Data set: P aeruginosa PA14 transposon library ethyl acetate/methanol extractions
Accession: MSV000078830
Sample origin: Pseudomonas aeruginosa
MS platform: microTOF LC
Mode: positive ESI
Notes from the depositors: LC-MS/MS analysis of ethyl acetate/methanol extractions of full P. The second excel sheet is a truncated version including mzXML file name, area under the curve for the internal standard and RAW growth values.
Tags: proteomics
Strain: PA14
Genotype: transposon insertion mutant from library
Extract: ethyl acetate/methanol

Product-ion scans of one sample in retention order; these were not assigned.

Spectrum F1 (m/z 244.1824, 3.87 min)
* m=92.0495 i=4
* m=116.0520 i=4
* m=130.0672 i=4
* m=146.0623 i=4
* m=147.0683 i=4
* m=148.0516 i=4
* m=159.0699 i=100
* m=160.0706 i=8
* m=172.0757 i=36
* m=173.0794 i=9
* m=175.0651 i=16
* m=183.0656 i=4
* m=184.0760 i=21
* m=185.0909 i=14
* m=186.0849 i=4
* m=187.0596 i=4
* m=200.1028 i=4
* m=242.1547 i=12

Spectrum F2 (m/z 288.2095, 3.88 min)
* m=158.0596 i=15
* m=159.0670 i=77
* m=160.0770 i=24
* m=162.0575 i=22
* m=173.0826 i=10
* m=175.0654 i=30
* m=182.0978 i=11
* m=184.0735 i=14
* m=186.0601 i=21
* m=187.0910 i=12
* m=198.0911 i=49
* m=199.0896 i=11
* m=201.0868 i=9
* m=240.1400 i=15
* m=270.1843 i=100
* m=271.1916 i=15
* m=272.1963 i=24
* m=286.1833 i=71

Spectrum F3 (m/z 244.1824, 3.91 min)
* m=130.0673 i=2
* m=131.0723 i=2
* m=144.0386 i=3
* m=145.0578 i=2
* m=146.0622 i=3
* m=158.0581 i=4
* m=159.0698 i=100
* m=160.0737 i=12
* m=168.0803 i=8
* m=172.0757 i=26
* m=173.0845 i=11
* m=175.0666 i=3
* m=184.0777 i=30
* m=185.0846 i=19
* m=186.0767 i=11
* m=198.0963 i=3
* m=242.1526 i=35

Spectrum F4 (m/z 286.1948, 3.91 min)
* m=130.0673 i=19
* m=146.0621 i=17
* m=159.0701 i=100
* m=168.0833 i=19
* m=171.0630 i=10
* m=172.0780 i=28
* m=173.0863 i=10
* m=174.0544 i=22
* m=175.0660 i=47
* m=176.0676 i=24
* m=183.0781 i=14
* m=184.0757 i=49
* m=185.0886 i=12
* m=186.0818 i=19
* m=198.0861 i=29
* m=200.0998 i=17
* m=202.0860 i=12
* m=212.1105 i=15

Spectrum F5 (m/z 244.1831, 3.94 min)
* m=130.0684 i=4
* m=145.0527 i=2
* m=158.0623 i=3
* m=159.0708 i=100
* m=160.0739 i=19
* m=172.0782 i=38
* m=173.0846 i=9
* m=184.0775 i=16
* m=185.0843 i=8
* m=186.0861 i=4
* m=242.1557 i=13

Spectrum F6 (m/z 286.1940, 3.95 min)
* m=146.0688 i=31
* m=158.0598 i=25
* m=159.0678 i=100
* m=162.0551 i=64
* m=170.0622 i=21
* m=172.0793 i=24
* m=174.0779 i=22
* m=175.0646 i=92
* m=176.0706 i=41
* m=184.0779 i=80
* m=185.0866 i=42
* m=187.0634 i=30
* m=188.0762 i=25
* m=189.0706 i=21
* m=196.0756 i=26
* m=198.0936 i=44
* m=199.0949 i=23
* m=284.2106 i=35

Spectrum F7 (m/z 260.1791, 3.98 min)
* m=130.0691 i=2
* m=146.0612 i=12
* m=147.0688 i=22
* m=158.0603 i=5
* m=159.0691 i=30
* m=160.0684 i=3
* m=162.0547 i=6
* m=172.0763 i=7
* m=175.0645 i=100
* m=176.0677 i=18
* m=186.0895 i=11
* m=188.0707 i=22
* m=189.0770 i=4

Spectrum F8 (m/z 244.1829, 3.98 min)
* m=130.0677 i=5
* m=146.0654 i=2
* m=158.0612 i=6
* m=159.0689 i=100
* m=160.0738 i=16
* m=162.0583 i=2
* m=172.0768 i=32
* m=173.0816 i=7
* m=184.0748 i=3
* m=186.0577 i=6
* m=242.1540 i=3

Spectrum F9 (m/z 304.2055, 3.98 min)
* m=85.0283 i=4
* m=98.9880 i=4
* m=146.0606 i=4
* m=159.0691 i=17
* m=160.0763 i=20
* m=162.0568 i=4
* m=173.0759 i=4
* m=175.0581 i=4
* m=176.0681 i=10
* m=183.0715 i=6
* m=184.0708 i=5
* m=186.0589 i=10
* m=198.0905 i=17
* m=199.0901 i=6
* m=202.0820 i=4
* m=283.1039 i=4
* m=286.1823 i=100
* m=287.1822 i=18

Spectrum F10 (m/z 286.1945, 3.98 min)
* m=144.0773 i=18
* m=159.0686 i=100
* m=160.0762 i=19
* m=171.0718 i=22
* m=172.0779 i=32
* m=175.0651 i=82
* m=176.0706 i=29
* m=183.0676 i=28
* m=184.0676 i=42
* m=186.0768 i=43
* m=188.0701 i=42
* m=189.0880 i=17
* m=198.0929 i=55
* m=199.0911 i=29
* m=200.0693 i=39
* m=215.1015 i=18
* m=228.1532 i=26
* m=284.1981 i=61

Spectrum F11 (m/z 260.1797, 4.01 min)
* m=116.0538 i=3
* m=130.0651 i=6
* m=144.0450 i=4
* m=146.0607 i=14
* m=147.0693 i=22
* m=158.0610 i=9
* m=159.0703 i=79
* m=160.0724 i=10
* m=162.0564 i=22
* m=172.0775 i=17
* m=173.0864 i=4
* m=175.0641 i=100
* m=176.0683 i=15
* m=186.0919 i=37
* m=187.0953 i=4
* m=188.0735 i=20
* m=189.0795 i=5
* m=200.1073 i=2

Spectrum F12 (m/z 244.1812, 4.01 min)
* m=130.0674 i=15
* m=131.0725 i=30
* m=145.0580 i=17
* m=158.0570 i=12
* m=159.0698 i=100
* m=160.0766 i=30
* m=162.1053 i=10
* m=172.0844 i=26
* m=173.0865 i=12
* m=175.0612 i=11
* m=184.0816 i=13
* m=186.0603 i=46
* m=188.0579 i=14
* m=201.0870 i=13
* m=215.0695 i=11
* m=217.7794 i=18

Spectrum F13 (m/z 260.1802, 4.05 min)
* m=130.0674 i=6
* m=144.0468 i=5
* m=146.0606 i=13
* m=147.0690 i=16
* m=158.0616 i=14
* m=159.0695 i=100
* m=160.0724 i=12
* m=162.0575 i=28
* m=163.0592 i=3
* m=172.0780 i=24
* m=173.0833 i=7
* m=175.0648 i=85
* m=176.0693 i=18
* m=186.0917 i=44
* m=188.0728 i=19
* m=189.0753 i=3
* m=200.1060 i=4
* m=214.1251 i=4

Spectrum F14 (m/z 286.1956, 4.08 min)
* m=158.0639 i=28
* m=159.0696 i=39
* m=160.0747 i=17
* m=162.0521 i=22
* m=172.0762 i=29
* m=175.0677 i=75
* m=176.0726 i=22
* m=183.0711 i=16
* m=184.0764 i=50
* m=185.0840 i=21
* m=186.0607 i=100
* m=187.0597 i=18
* m=188.0725 i=45
* m=198.0983 i=38
* m=200.0785 i=31
* m=202.0877 i=19
* m=212.1060 i=23
* m=226.1210 i=20

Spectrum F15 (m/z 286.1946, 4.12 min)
* m=146.0627 i=47
* m=147.0719 i=28
* m=158.0630 i=30
* m=159.0674 i=100
* m=162.0524 i=37
* m=172.0757 i=35
* m=175.0639 i=45
* m=183.0716 i=31
* m=184.0735 i=52
* m=185.0802 i=25
* m=186.0657 i=60
* m=188.0695 i=30
* m=198.0932 i=91
* m=226.1294 i=40
* m=227.1339 i=25
* m=240.1453 i=40
* m=244.1758 i=20
* m=284.1966 i=65

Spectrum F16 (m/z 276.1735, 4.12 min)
* m=119.0723 i=5
* m=144.0467 i=12
* m=146.0595 i=10
* m=147.0715 i=11
* m=159.0668 i=10
* m=175.0631 i=79
* m=176.0680 i=10
* m=178.0592 i=11
* m=186.0937 i=9
* m=188.0780 i=9
* m=189.0793 i=8
* m=191.0765 i=6
* m=200.0944 i=5
* m=201.2140 i=5
* m=244.1559 i=5
* m=256.1720 i=5
* m=273.1991 i=8
* m=274.1837 i=100

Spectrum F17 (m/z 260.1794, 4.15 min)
* m=130.0675 i=3
* m=146.0616 i=13
* m=147.0701 i=19
* m=159.0696 i=3
* m=174.0566 i=2
* m=175.0654 i=100
* m=176.0678 i=13
* m=186.0569 i=4
* m=188.0725 i=22
* m=189.0786 i=5

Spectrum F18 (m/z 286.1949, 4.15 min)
* m=146.0657 i=25
* m=158.0609 i=24
* m=159.0691 i=100
* m=160.0750 i=40
* m=162.0586 i=19
* m=172.0777 i=29
* m=174.0533 i=31
* m=175.0629 i=53
* m=183.0683 i=25
* m=184.0772 i=57
* m=186.0654 i=37
* m=188.0699 i=15
* m=196.0781 i=15
* m=198.0956 i=82
* m=199.0956 i=16
* m=241.1380 i=14
* m=270.1864 i=22
* m=284.2022 i=25

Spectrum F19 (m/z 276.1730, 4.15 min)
* m=146.0659 i=6
* m=147.0690 i=8
* m=159.0712 i=21
* m=162.0544 i=10
* m=172.0806 i=15
* m=173.0872 i=8
* m=174.0865 i=12
* m=175.0643 i=38
* m=176.0683 i=21
* m=184.0823 i=7
* m=186.0941 i=14
* m=188.0731 i=26
* m=189.0709 i=16
* m=198.0892 i=9
* m=202.0923 i=20
* m=216.1185 i=7
* m=273.2071 i=28
* m=274.1841 i=100

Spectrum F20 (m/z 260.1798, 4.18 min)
* m=146.0626 i=11
* m=147.0705 i=21
* m=174.0568 i=2
* m=175.0656 i=100
* m=176.0689 i=14
* m=188.0733 i=21
* m=189.0784 i=4

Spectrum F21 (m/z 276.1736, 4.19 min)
* m=116.0526 i=7
* m=147.0640 i=7
* m=159.0682 i=32
* m=160.0916 i=6
* m=162.0596 i=13
* m=172.0872 i=13
* m=174.0691 i=6
* m=175.0652 i=58
* m=176.0720 i=9
* m=187.0882 i=8
* m=188.0735 i=18
* m=189.0710 i=7
* m=200.0749 i=8
* m=202.0924 i=23
* m=203.0994 i=5
* m=241.2470 i=7
* m=273.2050 i=12
* m=274.1841 i=100

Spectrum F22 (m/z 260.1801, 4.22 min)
* m=130.0666 i=2
* m=146.0627 i=12
* m=147.0698 i=20
* m=175.0657 i=100
* m=176.0689 i=17
* m=186.0579 i=3
* m=188.0732 i=25
* m=189.0786 i=5
* m=258.1768 i=2

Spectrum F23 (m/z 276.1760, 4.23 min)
* m=121.0488 i=5
* m=146.0662 i=15
* m=147.0728 i=9
* m=159.0711 i=23
* m=161.0767 i=9
* m=162.0570 i=15
* m=172.0770 i=7
* m=173.0786 i=7
* m=175.0657 i=79
* m=176.0678 i=6
* m=183.0717 i=9
* m=186.0947 i=12
* m=188.0725 i=7
* m=189.0781 i=12
* m=202.0830 i=8
* m=207.9970 i=6
* m=273.2162 i=13
* m=274.1850 i=100

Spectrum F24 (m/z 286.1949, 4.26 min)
* m=146.0614 i=19
* m=158.0612 i=39
* m=159.0682 i=75
* m=160.0782 i=18
* m=162.0582 i=26
* m=172.0779 i=46
* m=174.0548 i=44
* m=175.0622 i=88
* m=176.0701 i=22
* m=183.0705 i=32
* m=184.0765 i=88
* m=185.0800 i=32
* m=186.0636 i=34
* m=188.0733 i=16
* m=198.0934 i=100
* m=199.0949 i=26
* m=212.1069 i=18
* m=284.2002 i=38

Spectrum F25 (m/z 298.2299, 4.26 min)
* m=111.0402 i=17
* m=134.9982 i=15
* m=145.0504 i=18
* m=158.0571 i=14
* m=159.0720 i=76
* m=160.0782 i=54
* m=167.1758 i=18
* m=172.0793 i=100
* m=173.0826 i=22
* m=176.0679 i=22
* m=180.0910 i=17
* m=184.0645 i=18
* m=185.0809 i=21
* m=186.0891 i=15
* m=191.0474 i=14
* m=210.0886 i=12
* m=239.0830 i=19
* m=296.2195 i=14

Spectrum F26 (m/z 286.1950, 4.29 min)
* m=158.0618 i=17
* m=159.0687 i=75
* m=160.0742 i=31
* m=162.0558 i=27
* m=172.0764 i=33
* m=173.0799 i=12
* m=174.0573 i=13
* m=175.0655 i=29
* m=183.0696 i=24
* m=184.0770 i=80
* m=185.0834 i=23
* m=186.0632 i=24
* m=188.0725 i=33
* m=198.0935 i=100
* m=199.0978 i=27
* m=212.1080 i=29
* m=240.1380 i=19
* m=284.1992 i=15

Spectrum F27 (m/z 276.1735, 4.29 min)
* m=147.0676 i=12
* m=158.0605 i=5
* m=159.0693 i=44
* m=162.0567 i=5
* m=172.0793 i=7
* m=173.0819 i=7
* m=174.0824 i=6
* m=175.0645 i=70
* m=176.0671 i=15
* m=178.0504 i=6
* m=186.0926 i=6
* m=188.0693 i=16
* m=189.0779 i=7
* m=190.0803 i=5
* m=202.0883 i=12
* m=231.1182 i=5
* m=273.2040 i=13
* m=274.1848 i=100

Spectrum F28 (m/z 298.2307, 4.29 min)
* m=145.0581 i=14
* m=155.1220 i=10
* m=159.0674 i=100
* m=159.8250 i=11
* m=160.0769 i=17
* m=172.0764 i=84
* m=173.0879 i=34
* m=183.0541 i=12
* m=184.0817 i=23
* m=185.0862 i=13
* m=198.0898 i=19
* m=199.1036 i=11
* m=213.1205 i=12
* m=224.1082 i=16
* m=252.1680 i=11
* m=256.2431 i=15
* m=264.1597 i=14
* m=296.1984 i=40

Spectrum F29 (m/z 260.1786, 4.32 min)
* m=104.0501 i=3
* m=118.0625 i=3
* m=130.0689 i=4
* m=146.0606 i=23
* m=147.0688 i=21
* m=158.0653 i=2
* m=174.0591 i=6
* m=175.0644 i=100
* m=176.0672 i=21
* m=186.0561 i=63
* m=187.0624 i=17
* m=188.0695 i=18
* m=189.0771 i=5
* m=190.0836 i=2
* m=200.0756 i=6
* m=201.0776 i=3
* m=202.0825 i=6
* m=258.1508 i=43

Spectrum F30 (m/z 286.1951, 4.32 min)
* m=146.0612 i=15
* m=158.0632 i=17
* m=159.0682 i=100
* m=160.0725 i=16
* m=162.0572 i=15
* m=172.0763 i=44
* m=174.0576 i=11
* m=175.0635 i=51
* m=176.0698 i=24
* m=183.0683 i=25
* m=184.0759 i=48
* m=186.0657 i=24
* m=188.0738 i=27
* m=198.0921 i=56
* m=199.0993 i=23
* m=212.1084 i=16
* m=240.1388 i=16
* m=284.2014 i=32
